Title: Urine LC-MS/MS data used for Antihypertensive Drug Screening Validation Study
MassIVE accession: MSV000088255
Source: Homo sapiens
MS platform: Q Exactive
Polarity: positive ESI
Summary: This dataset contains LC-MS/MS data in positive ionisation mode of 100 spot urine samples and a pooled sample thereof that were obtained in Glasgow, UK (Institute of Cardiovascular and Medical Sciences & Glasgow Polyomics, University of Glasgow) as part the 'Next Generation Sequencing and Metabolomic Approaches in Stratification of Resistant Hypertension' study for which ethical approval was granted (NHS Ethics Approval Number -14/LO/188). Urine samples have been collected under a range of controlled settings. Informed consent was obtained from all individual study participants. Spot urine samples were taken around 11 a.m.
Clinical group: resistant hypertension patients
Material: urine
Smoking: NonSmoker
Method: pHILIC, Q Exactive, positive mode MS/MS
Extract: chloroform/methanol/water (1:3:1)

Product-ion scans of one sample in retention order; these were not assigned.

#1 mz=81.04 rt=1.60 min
53.998(35%)
54.034(100%)

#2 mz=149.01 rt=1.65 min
59.049(4%)
62.929(59%)
64.050(2%)
64.913(2%)
73.065(6%)
116.127(2%)
121.967(5%)
123.982(4%)
125.998(100%)

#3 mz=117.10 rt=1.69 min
72.045(62%)
74.097(100%)
81.910(9%)
100.075(47%)
117.103(30%)

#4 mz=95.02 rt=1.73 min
53.998(100%)
54.034(70%)
60.995(2%)
67.029(2%)
68.049(8%)

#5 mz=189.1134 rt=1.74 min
62.982(24%)
66.034(35%)
84.081(8%)
107.061(100%)
139.839(6%)
148.087(43%)
168.051(6%)
189.113(76%)

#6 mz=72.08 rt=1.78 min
54.666(2%)
55.055(20%)
55.265(2%)
57.058(10%)
63.276(2%)
63.987(2%)
72.081(100%)

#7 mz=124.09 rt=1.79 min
55.916(4%)
83.060(11%)
124.087(100%)

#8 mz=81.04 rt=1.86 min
53.998(33%)
54.034(100%)

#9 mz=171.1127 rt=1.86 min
55.054(7%)
57.057(9%)
72.045(23%)
83.085(5%)
84.081(8%)
89.071(12%)
93.867(1%)
97.076(1%)
100.112(3%)
108.081(7%)
112.076(2%)
125.108(100%)
126.090(3%)
163.105(1%)
171.113(64%)

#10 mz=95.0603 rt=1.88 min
53.998(100%)
54.034(66%)
67.029(3%)
68.050(5%)
95.060(41%)

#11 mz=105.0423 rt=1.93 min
55.078(67%)
86.096(82%)
89.060(85%)
95.033(62%)
98.984(100%)

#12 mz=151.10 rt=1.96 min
64.927(45%)
89.060(27%)
123.964(7%)
127.996(100%)

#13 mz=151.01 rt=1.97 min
64.928(57%)
89.060(23%)
104.981(6%)
123.964(8%)
127.996(100%)
151.011(30%)

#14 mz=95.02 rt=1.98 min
53.998(100%)
54.034(66%)
67.029(3%)
68.050(8%)

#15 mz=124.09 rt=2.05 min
80.050(4%)
83.061(17%)
96.044(6%)
124.086(100%)

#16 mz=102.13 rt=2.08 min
57.045(6%)
58.065(10%)
61.040(100%)
74.096(16%)
102.128(93%)

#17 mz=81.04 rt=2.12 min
53.998(34%)
54.034(100%)
64.026(2%)

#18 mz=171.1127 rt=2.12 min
50.997(1%)
55.055(8%)
56.050(1%)
57.057(10%)
67.054(1%)
72.045(25%)
72.081(2%)
83.085(7%)
84.081(7%)
89.071(10%)
100.112(4%)
108.080(3%)
112.076(2%)
125.108(100%)
126.092(3%)
142.087(2%)
171.113(65%)

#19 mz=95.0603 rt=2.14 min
53.998(100%)
54.034(79%)
55.042(2%)
59.087(1%)
67.029(2%)
68.050(4%)
95.060(35%)

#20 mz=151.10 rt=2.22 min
64.927(60%)
71.038(6%)
89.060(15%)
127.996(100%)

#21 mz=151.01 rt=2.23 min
64.928(50%)
89.060(23%)
127.996(100%)
142.172(7%)
151.011(29%)

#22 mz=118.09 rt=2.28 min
58.066(100%)
59.073(54%)
112.036(14%)

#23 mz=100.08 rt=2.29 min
55.054(100%)
83.085(49%)

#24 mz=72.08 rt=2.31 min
51.379(2%)
55.055(21%)
57.057(11%)
64.838(2%)
67.365(2%)
72.081(100%)

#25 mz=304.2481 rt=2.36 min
53.003(4%)
55.054(13%)
69.070(85%)
71.049(3%)
83.085(4%)
89.060(1%)
91.054(1%)
111.116(100%)
199.168(11%)

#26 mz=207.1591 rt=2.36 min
53.003(3%)
55.054(12%)
57.070(32%)
73.065(4%)
83.060(10%)
83.086(2%)
89.060(100%)
101.096(15%)
107.060(5%)
107.070(5%)
124.087(17%)
130.085(3%)
133.086(18%)
145.122(3%)
148.087(10%)
151.096(14%)
165.113(15%)
166.099(5%)

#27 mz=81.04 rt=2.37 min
53.998(34%)
54.034(100%)

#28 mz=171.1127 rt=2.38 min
55.054(10%)
57.057(10%)
72.045(26%)
83.086(4%)
84.081(8%)
89.071(16%)
100.112(3%)
108.080(9%)
114.091(2%)
125.108(100%)
126.092(3%)
142.087(2%)
154.087(2%)
171.113(92%)

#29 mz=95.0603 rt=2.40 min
53.998(100%)
54.034(71%)
67.029(2%)
68.050(4%)
95.060(33%)

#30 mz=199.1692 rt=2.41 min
53.003(6%)
55.055(17%)
69.070(100%)
71.049(2%)
74.096(3%)
111.117(60%)
158.155(5%)
189.147(3%)
195.074(3%)

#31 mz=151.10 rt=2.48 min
64.927(50%)
89.060(13%)
127.010(5%)
127.995(100%)

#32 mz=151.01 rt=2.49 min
64.927(48%)
67.985(5%)
75.101(5%)
89.060(10%)
127.996(100%)
151.011(8%)

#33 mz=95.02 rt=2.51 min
53.998(100%)
54.034(77%)
59.052(1%)
67.029(2%)
68.050(4%)
77.985(2%)

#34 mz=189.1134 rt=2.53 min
62.982(28%)
64.927(5%)
66.034(38%)
107.060(100%)
127.023(6%)
148.087(27%)
189.113(72%)

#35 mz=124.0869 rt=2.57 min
83.061(17%)
108.971(4%)
112.969(4%)
124.086(100%)

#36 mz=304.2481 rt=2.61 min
53.003(5%)
55.055(15%)
57.070(1%)
69.070(88%)
71.049(2%)
83.086(2%)
91.054(8%)
111.117(100%)
199.168(13%)

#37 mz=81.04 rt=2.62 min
53.998(32%)
54.034(100%)

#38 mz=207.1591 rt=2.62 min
53.003(2%)
55.054(15%)
57.070(33%)
66.034(3%)
73.064(3%)
76.073(2%)
83.060(11%)
83.086(4%)
89.059(100%)
101.096(14%)
107.060(3%)
107.070(11%)
124.087(18%)
133.086(21%)
145.122(4%)
148.087(6%)
151.096(16%)
165.113(21%)
166.097(6%)

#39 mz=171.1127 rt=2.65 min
55.054(9%)
57.057(11%)
69.070(1%)
72.045(28%)
83.086(6%)
84.081(9%)
89.071(15%)
92.897(2%)
98.096(2%)
100.112(3%)
108.080(8%)
112.076(2%)
125.108(100%)
126.092(3%)
154.087(3%)
171.113(82%)

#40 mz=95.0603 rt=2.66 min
53.998(100%)
54.034(74%)
68.050(7%)
95.060(23%)

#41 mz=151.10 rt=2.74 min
64.927(56%)
71.933(5%)
89.060(10%)
105.999(5%)
125.830(7%)
127.996(100%)

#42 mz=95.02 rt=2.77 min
53.998(100%)
54.034(79%)
68.050(4%)

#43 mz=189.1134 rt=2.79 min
51.931(5%)
62.982(25%)
66.034(32%)
80.956(5%)
107.060(100%)
123.964(11%)
148.087(51%)
160.129(6%)
189.112(63%)

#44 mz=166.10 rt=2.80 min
73.065(5%)
83.061(13%)
124.087(100%)
149.071(4%)
166.097(18%)

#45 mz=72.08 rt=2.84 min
55.055(15%)
56.050(2%)
57.057(13%)
63.269(3%)
70.442(2%)
72.081(100%)

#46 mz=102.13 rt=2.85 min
57.045(6%)
58.066(24%)
61.040(100%)
74.096(19%)
102.128(94%)

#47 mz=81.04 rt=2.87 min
53.998(41%)
54.034(100%)
71.968(2%)

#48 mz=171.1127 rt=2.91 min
55.055(12%)
55.057(2%)
57.057(9%)
69.070(2%)
72.045(28%)
83.085(3%)
84.081(7%)
89.071(17%)
100.112(2%)
108.080(11%)
112.076(3%)
125.108(100%)
129.911(2%)
153.103(2%)
171.113(78%)

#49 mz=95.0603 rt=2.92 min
53.998(100%)
54.034(73%)
55.042(2%)
68.050(2%)
73.914(2%)
95.060(25%)

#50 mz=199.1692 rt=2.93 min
53.002(9%)
55.054(16%)
67.054(2%)
69.070(100%)
74.096(2%)
74.933(2%)
83.085(3%)
111.116(76%)
158.155(9%)

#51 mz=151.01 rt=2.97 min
52.948(4%)
57.081(4%)
64.927(58%)
89.060(13%)
111.857(5%)
123.966(6%)
127.996(100%)
151.011(13%)
